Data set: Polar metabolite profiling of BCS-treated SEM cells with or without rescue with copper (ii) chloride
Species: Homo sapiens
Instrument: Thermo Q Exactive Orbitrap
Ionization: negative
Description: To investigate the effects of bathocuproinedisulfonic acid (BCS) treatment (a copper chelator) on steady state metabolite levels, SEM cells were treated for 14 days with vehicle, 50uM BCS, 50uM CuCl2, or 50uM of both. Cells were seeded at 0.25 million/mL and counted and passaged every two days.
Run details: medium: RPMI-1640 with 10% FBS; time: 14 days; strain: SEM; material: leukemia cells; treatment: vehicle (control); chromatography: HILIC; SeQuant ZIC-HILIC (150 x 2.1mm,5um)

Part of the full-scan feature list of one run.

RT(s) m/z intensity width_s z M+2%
498 290.069 6.4e5 7 - -
498 94.925 5.8e5 9 - -
498 323.043 5.7e5 16 - -
498 246.057 5.6e5 13 - -
498 226.013 4.9e5 7 - -
498 216.994 4.9e5 7 - -
498 207.051 4.8e5 12 - -
498 277.057 4.2e5 9 - -
498 119.035 4.2e5 10 - -
498 247.046 4.2e5 17 - -
498 307.066 3.8e5 7 - -
498 205.035 3.6e5 9 - -
498 266.998 3.6e5 9 - -
498 130.015 3.5e5 9 - -
498 86.025 3.4e5 9 - -
498 294.010 2.9e5 12 - -
498 356.999 2.9e5 7 - -
498 394.992 2.9e5 10 - -
498 294.994 2.8e5 7 - -
498 215.020 2.8e5 15 - -
498 367.058 2.7e5 7 - -
498 72.993 2.7e5 9 - -
498 379.069 2.6e5 12 - -
498 273.061 2.6e5 18 - -
498 112.986 2.5e5 28 - -
498 262.074 2.5e5 6 - -
498 289.072 2.3e5 6 - -
498 276.041 2.3e5 9 - -
498 124.988 2.2e5 10 - -
498 319.067 2.0e5 19 - -
498 319.994 2.0e5 9 - -
498 160.842 2.0e5 6 - -
498 291.036 2.0e5 6 - -
498 380.088 2.0e5 7 - -
498 244.046 1.7e5 6 - -
498 548.041 1.6e5 12 - -
498 323.080 1.5e5 6 - -
498 440.030 1.5e5 14 - -
498 413.038 1.4e5 4 - -
498 272.041 1.4e5 4 - -
498 299.041 1.4e5 6 - -
498 389.997 1.4e5 6 - -
498 638.998 1.3e5 7 - -
498 261.042 1.2e5 4 - -
498 436.080 1.1e5 3 - -
498 427.074 1.1e5 5 - -
498 315.073 9.8e4 3 - -
499 381.081 8.0e5 9 1 -
499 261.062 3.4e5 19 - -
499 369.014 1.9e5 6 - -
499 395.008 1.8e5 7 - -
499 279.071 1.8e6 14 1 -
499 362.055 1.6e6 12 1 -
499 355.052 1.4e6 7 1 -
499 193.035 7.5e5 10 - -
499 249.025 7.1e5 8 - -
499 210.041 6.3e5 9 - -
499 361.058 6.1e5 6 - -
499 100.040 5.6e5 9 - -
499 179.056 4.4e5 10 - -
499 212.002 4.0e5 13 - -
499 289.056 3.2e5 7 - -
499 329.052 3.1e5 12 - -
499 187.025 3.0e5 7 - -
499 285.025 2.9e5 13 - -
499 196.986 2.8e5 6 - -
499 616.089 2.4e5 13 - -
499 241.035 2.1e5 16 - -
499 159.030 2.0e5 15 - -
499 134.895 2.0e5 9 - -
499 318.065 2.0e5 8 - -
499 320.080 2.0e5 7 - -
499 135.971 1.8e5 21 - -
499 251.004 1.7e5 8 - -
499 273.042 1.5e5 4 - -
499 273.025 1.4e5 18 - -
499 315.035 1.3e5 12 - -
499 346.059 1.3e5 7 - -
499 319.048 1.2e5 6 - -
499 421.019 1.2e5 7 - -
499 570.025 1.1e5 6 - -
499 338.975 9.8e4 12 - -
500 364.057 1.9e6 7 - -
500 586.993 1.2e6 7 1 13
500 389.052 6.4e5 7 - -
500 249.062 2.7e5 18 - -
500 407.064 1.5e5 15 - -
500 486.036 1.1e5 7 - -
500 398.965 1.0e5 13 - -
501 390.036 1.0e6 7 - -
501 382.063 5.9e5 5 - -
501 247.994 5.1e5 12 - -
501 305.032 5.0e5 15 - -
501 379.033 4.6e5 8 - -
501 333.028 4.2e5 6 - -
501 808.124 3.8e5 7 - -
501 111.009 3.6e5 25 - -
501 422.004 2.9e5 6 - -
501 471.099 2.7e5 9 - -
501 513.024 2.6e5 9 - -
